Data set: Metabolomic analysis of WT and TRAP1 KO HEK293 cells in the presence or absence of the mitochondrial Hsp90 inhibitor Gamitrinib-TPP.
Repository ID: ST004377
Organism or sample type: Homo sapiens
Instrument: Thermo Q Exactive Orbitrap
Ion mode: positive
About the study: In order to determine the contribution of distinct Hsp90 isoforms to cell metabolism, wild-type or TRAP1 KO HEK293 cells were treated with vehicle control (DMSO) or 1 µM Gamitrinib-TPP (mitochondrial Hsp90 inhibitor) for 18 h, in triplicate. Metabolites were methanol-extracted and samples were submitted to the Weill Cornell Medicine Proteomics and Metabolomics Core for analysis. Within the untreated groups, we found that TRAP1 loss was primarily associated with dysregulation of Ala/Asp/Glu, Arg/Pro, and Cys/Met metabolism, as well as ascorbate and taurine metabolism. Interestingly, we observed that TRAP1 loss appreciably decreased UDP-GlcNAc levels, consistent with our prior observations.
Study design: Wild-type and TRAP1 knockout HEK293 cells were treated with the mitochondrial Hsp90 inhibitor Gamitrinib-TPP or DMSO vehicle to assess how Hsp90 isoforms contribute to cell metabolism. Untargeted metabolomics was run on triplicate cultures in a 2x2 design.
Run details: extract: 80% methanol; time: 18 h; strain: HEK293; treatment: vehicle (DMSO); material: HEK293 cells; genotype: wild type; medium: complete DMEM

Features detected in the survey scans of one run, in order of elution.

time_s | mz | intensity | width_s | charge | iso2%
681 | 96.056 | 3.3e4 | 29 | - | -
681 | 177.033 | 3.0e4 | 5 | - | -
681 | 313.114 | 2.9e4 | 6 | - | -
682 | 531.136 | 1.6e5 | 10 | - | -
682 | 113.071 | 5.5e4 | 28 | - | -
682 | 359.169 | 5.2e4 | 6 | - | -
682 | 162.022 | 4.0e4 | 12 | - | -
682 | 218.150 | 3.9e4 | 9 | - | -
682 | 157.134 | 3.1e4 | 14 | - | -
683 | 184.049 | 5.9e4 | 4 | - | -
684 | 171.095 | 1.5e5 | 47 | - | -
684 | 228.037 | 9.3e4 | 8 | - | -
684 | 155.118 | 9.0e4 | 45 | - | -
684 | 158.096 | 8.6e4 | 34 | - | -
684 | 172.133 | 7.9e4 | 35 | - | -
684 | 548.171 | 6.5e4 | 19 | - | -
684 | 172.169 | 5.8e4 | 10 | - | -
684 | 208.075 | 5.8e4 | 29 | - | -
684 | 551.125 | 3.2e4 | 8 | - | -
684 | 325.113 | 3.1e4 | 18 | - | -
684 | 849.196 | 2.1e4 | 7 | - | -
686 | 353.124 | 1.8e5 | 11 | - | -
686 | 295.113 | 1.7e5 | 16 | - | -
686 | 343.123 | 1.1e5 | 17 | - | -
686 | 820.222 | 1.1e5 | 11 | - | -
686 | 323.102 | 8.2e4 | 11 | - | -
686 | 241.227 | 7.0e4 | 37 | - | -
686 | 615.663 | 7.0e4 | 7 | - | -
686 | 71.072 | 6.7e4 | 5 | - | -
686 | 340.081 | 6.5e4 | 17 | - | -
687 | 184.055 | 2.1e5 | 20 | - | -
687 | 306.075 | 1.3e5 | 10 | - | -
687 | 199.180 | 8.8e4 | 12 | - | -
687 | 798.240 | 8.7e4 | 7 | - | -
687 | 77.021 | 7.6e4 | 13 | - | -
687 | 124.039 | 6.8e4 | 43 | - | -
687 | 172.116 | 3.7e4 | 24 | - | -
687 | 104.106 | 3.1e4 | 13 | - | -
688 | 184.089 | 2.6e5 | 22 | - | -
688 | 230.140 | 1.6e5 | 47 | - | -
688 | 637.157 | 1.5e5 | 14 | - | -
688 | 233.059 | 1.5e5 | 10 | - | -
688 | 91.783 | 1.1e5 | 13 | - | -
688 | 180.160 | 1.1e5 | 39 | - | -
688 | 582.210 | 9.1e4 | 12 | - | -
688 | 131.162 | 8.4e4 | 19 | - | -
688 | 542.662 | 8.4e4 | 9 | - | -
688 | 707.195 | 7.2e4 | 8 | - | -
688 | 76.021 | 7.0e4 | 13 | - | -
689 | 308.076 | 2.3e5 | 12 | - | -
689 | 184.092 | 2.1e5 | 25 | - | -
689 | 360.150 | 1.5e5 | 24 | - | -
689 | 184.053 | 1.4e5 | 12 | - | -
689 | 187.081 | 1.4e5 | 17 | - | -
689 | 184.099 | 1.3e5 | 8 | - | -
689 | 184.050 | 1.3e5 | 7 | - | -
689 | 674.223 | 1.2e5 | 9 | - | -
689 | 236.113 | 8.3e4 | 32 | - | -
689 | 184.127 | 6.7e4 | 12 | - | -
689 | 184.022 | 5.6e4 | 25 | - | -
690 | 98.984 | 2.2e5 | 11 | - | -
690 | 195.122 | 8.1e4 | 10 | - | -
690 | 519.179 | 4.4e4 | 12 | - | -
690 | 80.973 | 4.2e4 | 9 | - | -
692 | 535.121 | 1.9e5 | 21 | - | -
692 | 529.113 | 1.7e5 | 17 | - | -
692 | 308.106 | 1.3e5 | 14 | - | -
692 | 136.112 | 7.4e4 | 12 | - | -
692 | 76.020 | 3.6e4 | 14 | - | -
693 | 462.121 | 1.2e5 | 6 | - | -
693 | 112.062 | 9.6e4 | 125 | - | -
693 | 361.090 | 9.2e4 | 15 | - | -
693 | 92.011 | 3.0e4 | 14 | - | -
694 | 595.158 | 1.3e5 | 12 | - | -
694 | 399.075 | 1.2e5 | 13 | - | -
694 | 308.579 | 1.1e5 | 6 | - | -
695 | 297.588 | 2.3e5 | 15 | - | -
695 | 390.124 | 1.1e5 | 9 | - | -
695 | 127.073 | 9.6e4 | 4 | - | -
695 | 401.140 | 9.4e4 | 23 | - | -
695 | 166.051 | 9.1e4 | 54 | - | -
695 | 250.093 | 7.3e4 | 17 | - | -
695 | 140.011 | 4.3e4 | 14 | - | -
695 | 134.081 | 3.7e4 | 11 | - | -
696 | 654.206 | 8.5e4 | 11 | - | -
696 | 405.095 | 4.9e4 | 18 | - | -
696 | 135.102 | 4.1e4 | 7 | - | -
697 | 148.072 | 2.4e5 | 15 | - | -
697 | 125.090 | 1.1e5 | 12 | - | -
699 | 172.060 | 2.4e5 | 15 | - | -
699 | 331.126 | 2.2e5 | 14 | - | -
699 | 487.073 | 1.3e5 | 15 | - | -
699 | 449.088 | 1.2e5 | 14 | - | -
699 | 198.209 | 1.1e5 | 36 | - | -
699 | 339.077 | 1.1e5 | 13 | - | -
699 | 505.083 | 1.0e5 | 9 | - | -
699 | 164.074 | 8.9e4 | 13 | - | -
699 | 184.137 | 8.7e4 | 7 | - | -
699 | 617.140 | 5.2e4 | 17 | - | -
699 | 676.188 | 5.1e4 | 19 | - | -
